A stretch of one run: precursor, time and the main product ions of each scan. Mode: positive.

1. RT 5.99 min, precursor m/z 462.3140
# mz,intensity [%]
171.114,7
223.044,4
225.024,5
350.185,13
459.356,6
462.314,100

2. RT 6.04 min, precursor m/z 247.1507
# mz,intensity [%]
83.027,5
98.028,12
105.039,5
107.030,8
120.052,25
121.054,5
124.059,100
148.062,20
154.048,21

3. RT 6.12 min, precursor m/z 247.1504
# mz,intensity [%]
98.029,5
103.022,5
107.032,14
120.052,18
124.058,100
125.061,7
148.062,29
154.049,28

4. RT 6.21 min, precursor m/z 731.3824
# mz,intensity [%]
194.982,4
519.251,2
520.302,9
521.302,3
537.298,2
644.017,2
675.318,2
714.379,7
715.378,4
731.381,100

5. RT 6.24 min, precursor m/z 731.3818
# mz,intensity [%]
194.984,5
211.060,3
520.302,7
675.320,4
714.380,5
731.382,100

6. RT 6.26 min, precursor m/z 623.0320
# mz,intensity [%]
125.964,4
269.922,6
287.934,5
289.930,9
290.914,5
291.927,4
311.935,4
329.947,4
331.943,14
333.939,5
351.950,10
352.937,4
353.947,5
371.960,4
373.955,4
393.963,26
395.958,4
413.970,17
415.965,15
455.982,21
457.978,6
475.989,25
477.985,41
478.980,4
540.003,100
541.006,10
558.014,36
623.032,86

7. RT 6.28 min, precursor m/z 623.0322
# mz,intensity [%]
125.964,5
247.916,4
269.922,5
287.935,5
289.930,7
290.914,5
291.924,4
311.936,4
329.948,5
331.943,12
333.938,5
349.954,4
351.950,8
352.936,4
353.945,5
373.957,4
393.963,26
395.957,5
413.970,17
415.966,15
455.982,20
457.979,7
475.989,25
477.985,37
478.981,3
540.004,100
541.007,9
558.015,34
623.032,76

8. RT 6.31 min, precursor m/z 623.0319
# mz,intensity [%]
125.964,5
269.922,5
274.917,3
287.935,4
289.931,8
290.915,4
291.926,4
311.937,4
329.946,4
331.943,14
333.939,5
351.951,10
352.933,4
353.945,5
373.956,6
391.966,5
393.963,24
395.959,5
411.975,4
413.970,17
415.964,14
455.983,20
457.979,7
475.990,23
477.985,40
478.984,5
540.003,100
541.005,10
558.016,34
559.018,3
623.031,72

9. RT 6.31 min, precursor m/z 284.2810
# mz,intensity [%]
74.026,3
79.021,2
83.051,2
88.041,10
95.053,2
102.059,5
111.086,2
114.065,2
116.078,6
130.095,3
200.182,2
228.212,2
284.281,100

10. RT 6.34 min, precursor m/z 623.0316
# mz,intensity [%]
125.963,4
269.922,6
274.918,4
287.935,5
289.929,8
290.914,4
291.925,5
311.935,4
329.948,4
331.943,15
333.940,5
349.955,3
351.951,10
352.934,4
353.946,5
373.955,5
391.968,3
393.962,24
395.958,4
413.970,16
415.966,14
416.954,3
455.983,20
457.978,7
475.989,26
477.986,39
540.004,100
541.007,9
558.015,32
623.031,72

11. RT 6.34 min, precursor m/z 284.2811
# mz,intensity [%]
74.025,5
88.043,14
102.060,5
116.077,4
134.070,5
135.091,4
284.281,100

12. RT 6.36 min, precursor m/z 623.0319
# mz,intensity [%]
125.963,4
247.917,3
269.922,5
287.934,4
289.930,9
290.913,5
291.926,4
309.940,3
311.936,4
329.946,4
331.942,15
333.939,5
349.956,4
351.950,11
352.934,4
353.946,4
373.955,5
391.967,3
393.963,24
395.961,4
413.970,17
415.966,14
455.982,22
457.978,6
475.989,25
477.985,41
478.980,4
540.004,100
541.005,10
558.015,36
623.032,79

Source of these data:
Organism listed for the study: Skin microbe isolates
MS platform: impact HD
Material: culture extract of skin isolate
Medium: TSB
Setting: human skin isolate
Extract: SPE HLB, 100% MeOH elution
Data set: Human Skin Microbiome Isolates
